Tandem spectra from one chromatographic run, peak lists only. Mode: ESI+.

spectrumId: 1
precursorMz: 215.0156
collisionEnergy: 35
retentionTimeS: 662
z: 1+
mass_to_charge: [126.9895, 136.1226, 215.0158]
height: [46, 44, 100]

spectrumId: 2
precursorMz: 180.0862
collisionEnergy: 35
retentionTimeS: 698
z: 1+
mass_to_charge: [56.9655, 59.0317, 77.9037, 85.0287, 86.0025, 122.1138, 157.0453, 175.0566]
height: [100, 54, 68, 80, 60, 68, 97, 88]

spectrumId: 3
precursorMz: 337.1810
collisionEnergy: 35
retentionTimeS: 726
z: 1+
mass_to_charge: [191.0764]
height: [100]

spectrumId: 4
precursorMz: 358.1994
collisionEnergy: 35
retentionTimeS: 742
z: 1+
mass_to_charge: [212.0947]
height: [100]

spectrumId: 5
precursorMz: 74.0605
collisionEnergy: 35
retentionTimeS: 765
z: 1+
mass_to_charge: [58.0659, 72.4607]
height: [97, 100]

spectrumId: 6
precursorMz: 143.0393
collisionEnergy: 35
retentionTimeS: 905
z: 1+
mass_to_charge: [68.9280, 97.0081, 98.0606, 120.0236, 143.0393]
height: [2, 14, 4, 100, 3]

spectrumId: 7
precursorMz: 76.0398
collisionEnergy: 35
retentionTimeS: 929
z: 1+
mass_to_charge: [65.3761, 76.0400]
height: [61, 100]

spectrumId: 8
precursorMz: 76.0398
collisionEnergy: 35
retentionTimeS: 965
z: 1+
mass_to_charge: [51.1353, 51.5791, 62.6152]
height: [84, 100, 92]

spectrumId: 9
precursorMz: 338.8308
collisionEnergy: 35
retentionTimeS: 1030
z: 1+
mass_to_charge: [94.9300, 176.8751]
height: [4, 100]

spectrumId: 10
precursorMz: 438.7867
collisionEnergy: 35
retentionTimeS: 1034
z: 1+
mass_to_charge: [176.8751]
height: [100]

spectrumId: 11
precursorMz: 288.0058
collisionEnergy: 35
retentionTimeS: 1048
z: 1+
mass_to_charge: [50.9820, 52.7961, 57.9520, 58.3026, 60.3352, 69.5709, 198.5289, 243.9816]
height: [23, 26, 26, 21, 23, 26, 27, 100]

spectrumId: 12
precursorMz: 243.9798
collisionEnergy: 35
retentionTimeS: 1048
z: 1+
mass_to_charge: [51.1894, 53.2100, 71.8464, 74.5650, 91.2857, 110.3134, 185.6877]
height: [54, 53, 67, 57, 100, 66, 79]

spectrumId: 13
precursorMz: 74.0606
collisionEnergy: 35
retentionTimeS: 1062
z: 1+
mass_to_charge: [52.2369]
height: [100]

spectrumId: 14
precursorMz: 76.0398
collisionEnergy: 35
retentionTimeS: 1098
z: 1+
mass_to_charge: [56.4934, 58.0660, 68.5892, 76.0401]
height: [71, 97, 87, 100]

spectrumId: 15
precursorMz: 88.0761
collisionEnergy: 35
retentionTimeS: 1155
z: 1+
mass_to_charge: [72.0812]
height: [100]

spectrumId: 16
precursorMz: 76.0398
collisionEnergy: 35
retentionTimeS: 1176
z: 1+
mass_to_charge: [51.7401, 54.9298, 55.6502, 63.6542]
height: [81, 90, 96, 100]

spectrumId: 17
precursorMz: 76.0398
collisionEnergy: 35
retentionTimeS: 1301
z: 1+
mass_to_charge: [55.3138, 56.0662, 73.6230]
height: [79, 84, 100]

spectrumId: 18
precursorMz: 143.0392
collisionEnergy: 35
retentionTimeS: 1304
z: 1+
mass_to_charge: [97.0078, 102.0133, 120.0236, 143.0394]
height: [16, 3, 100, 3]

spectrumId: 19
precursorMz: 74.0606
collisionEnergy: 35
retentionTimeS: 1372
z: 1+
mass_to_charge: [51.8205, 54.0085, 57.9750, 58.4993]
height: [98, 96, 99, 100]

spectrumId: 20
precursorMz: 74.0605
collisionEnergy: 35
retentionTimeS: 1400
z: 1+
mass_to_charge: [50.2329, 50.5966, 57.1344, 57.1410, 65.2632]
height: [83, 97, 100, 100, 93]

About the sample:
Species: Mus musculus
Mass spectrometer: Thermo Q Exactive Orbitrap
Material: maternal serum
Health: normal pregnancy (euglycemic)
Genotype: wild type dam
Time: embryonic day 18
Treatment: 13C-glucose infusion of dam for 3 hours
Sample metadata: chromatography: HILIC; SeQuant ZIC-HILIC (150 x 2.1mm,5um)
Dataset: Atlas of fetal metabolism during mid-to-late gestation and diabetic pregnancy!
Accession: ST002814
